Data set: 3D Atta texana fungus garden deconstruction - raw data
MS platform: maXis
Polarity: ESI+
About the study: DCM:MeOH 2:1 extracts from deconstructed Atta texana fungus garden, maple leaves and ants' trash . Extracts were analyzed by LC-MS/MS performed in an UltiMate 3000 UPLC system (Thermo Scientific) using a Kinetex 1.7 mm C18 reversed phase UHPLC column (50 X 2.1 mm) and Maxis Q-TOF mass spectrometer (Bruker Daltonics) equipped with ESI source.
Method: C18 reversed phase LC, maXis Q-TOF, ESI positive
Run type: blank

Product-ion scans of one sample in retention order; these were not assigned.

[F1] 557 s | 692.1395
m/e: 692.1385 301.0590 223.0617 357.0673 299.0611 300.0616 356.0685 224.0624 358.0663 225.0534
INTENSITY: 100 9 9 8 7 6 5 5 4 4

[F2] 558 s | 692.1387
m/e: 692.1403 299.0620 358.0688 223.0641 301.0551 357.0674 225.0605 224.0616 300.0602 355.0671
INTENSITY: 100 13 12 11 11 11 9 9 8 8

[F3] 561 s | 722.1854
m/e: 722.1837 239.0734 237.0746 357.0655 299.0584 360.0271 358.0644 238.0756 300.0612 359.0635
INTENSITY: 100 88 83 70 61 54 54 51 50 48

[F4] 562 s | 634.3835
m/e: 252.9475 253.9477 234.9371 276.9840 254.9475 294.9996
INTENSITY: 100 19 15 12 10 3

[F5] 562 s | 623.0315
m/e: 540.0064 623.0322 477.9887 558.0161 475.9936 393.9686 455.9882 415.9734 541.0088 413.9759
INTENSITY: 100 92 39 30 29 20 19 16 16 13

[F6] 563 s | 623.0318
m/e: 540.0060 623.0308 477.9871 558.0185 475.9914 455.9851 393.9691 541.0105 415.9711 413.9751
INTENSITY: 100 86 45 35 22 21 20 16 14 14

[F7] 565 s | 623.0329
m/e: 540.0049 623.0322 558.0150 477.9883 393.9695 455.9860 475.9929 413.9762 331.9501 415.9701
INTENSITY: 100 99 39 38 25 24 23 17 16 15

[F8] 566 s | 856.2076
m/e: 856.2078 357.0664 355.0684 356.0689 299.0608 358.0664 361.0255 359.0275 301.0576 373.0970
INTENSITY: 100 22 19 16 10 9 8 8 8 7

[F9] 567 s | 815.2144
m/e: 355.0684 299.0600 239.0927 359.0269 167.0528 356.0692 285.0073 225.0406 300.0604 415.0347
INTENSITY: 100 80 57 35 34 31 28 24 20 17

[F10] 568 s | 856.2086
m/e: 856.2072 357.0663 355.0683 356.0692 299.0604 361.0243 358.0667 359.0272 223.0612 360.0270
INTENSITY: 100 23 19 17 10 9 8 8 7 6

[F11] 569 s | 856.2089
m/e: 856.2077 357.0661 355.0681 356.0694 299.0606 358.0663 361.0248 359.0281 360.0269 300.0610
INTENSITY: 100 32 29 20 18 13 13 11 11 10

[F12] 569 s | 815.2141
m/e: 355.0689 299.0591 239.0924 167.0524 356.0698 359.0270 285.0070 225.0393 415.0338 357.0648
INTENSITY: 100 97 84 69 42 41 40 37 20 19

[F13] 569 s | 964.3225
m/e: 132.0989 359.0251 355.0805 285.0197 299.0617 356.0602 132.0780 241.0850 577.1321 421.3461
INTENSITY: 100 8 8 8 6 6 6 5 5 5

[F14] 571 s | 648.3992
m/e: 252.9479 253.9478 234.9386 254.9450 276.9846 291.0023
INTENSITY: 100 17 16 7 5 4

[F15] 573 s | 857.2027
m/e: 857.2012 855.2109 355.0649 167.0522 356.0774 359.0283 287.0086 301.0575 224.0620 241.0932
INTENSITY: 100 66 16 14 14 12 9 9 8 7

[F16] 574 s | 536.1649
m/e: 299.0595 167.0527 300.0605 344.9745 415.0339 301.0569 359.0261 281.0490 239.0916 149.0420
INTENSITY: 100 38 24 18 14 13 12 12 12 10

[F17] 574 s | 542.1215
m/e: 542.1197 301.0580 302.0579 300.0620 303.0588 299.0609 167.0520 169.0539 418.0368 362.0204
INTENSITY: 100 5 2 2 2 2 2 1 1 1

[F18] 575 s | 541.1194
m/e: 541.1196 301.0575 299.0596 300.0609 167.0526 302.0592 346.9759 168.0531 169.0504 347.9697
INTENSITY: 100 9 5 5 4 3 2 2 1 1

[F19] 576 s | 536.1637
m/e: 299.0599 167.0526 300.0610 344.9748 281.0495 415.0350 301.0580 359.0269 239.0923 225.0408
INTENSITY: 100 36 23 20 13 12 12 12 12 10

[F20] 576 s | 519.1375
m/e: 299.0585 167.0524 344.9729 300.0600 225.0399 281.0482 301.0554 283.0276 239.0907 359.0255
INTENSITY: 100 45 24 23 13 12 12 11 10 9

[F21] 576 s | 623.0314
m/e: 540.0052 623.0320 477.9892 558.0167 393.9727 455.9848 475.9935 413.9760 331.9547 415.9716
INTENSITY: 100 92 44 35 23 22 22 14 13 12

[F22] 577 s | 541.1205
m/e: 541.1194 301.0582 299.0606 167.0530 300.0598 302.0593 346.9724 169.0495 345.9767 225.0443
INTENSITY: 100 9 5 5 4 3 2 2 2 1

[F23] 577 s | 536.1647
m/e: 299.0597 167.0523 300.0603 344.9743 281.0483 415.0347 301.0583 239.0928 359.0270 225.0395
INTENSITY: 100 41 25 22 14 14 13 12 10 9

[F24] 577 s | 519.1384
m/e: 299.0594 167.0531 344.9751 300.0599 301.0570 283.0276 225.0400 239.0913 281.0497 149.0417
INTENSITY: 100 50 24 23 14 14 14 13 12 8

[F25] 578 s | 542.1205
m/e: 542.1204 301.0570 302.0592 167.0519 300.0579 299.0587 169.0519 347.9724 346.9689 304.0610
INTENSITY: 100 7 6 4 4 3 2 2 2 2

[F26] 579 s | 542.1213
m/e: 542.1193 301.0575 302.0593 303.0545 299.0595 169.0486 300.0652 167.0541 283.0498 348.9717
INTENSITY: 100 11 7 7 6 5 5 4 3 2

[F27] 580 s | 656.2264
m/e: 237.0772 238.0788 239.0772 311.0984 223.0607 181.0701
INTENSITY: 100 21 10 4 4 3

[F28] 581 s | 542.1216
m/e: 542.1205 301.0586 302.0640 168.0527 167.0502 300.0602 347.9795 303.0588 285.0258 269.0078
INTENSITY: 100 16 12 8 7 6 3 3 3 2

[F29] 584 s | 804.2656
m/e: 239.0920 167.0546 359.0222 149.0429 299.0587 241.0869 475.0066 564.0724 168.0537 285.0078
INTENSITY: 100 79 50 31 30 29 26 25 24 21

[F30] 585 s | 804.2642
m/e: 239.0938 355.0691 167.0526 356.0664 225.0439 299.0579 285.0086 359.0237 168.0588 223.0605
INTENSITY: 100 88 81 42 35 31 29 24 22 18
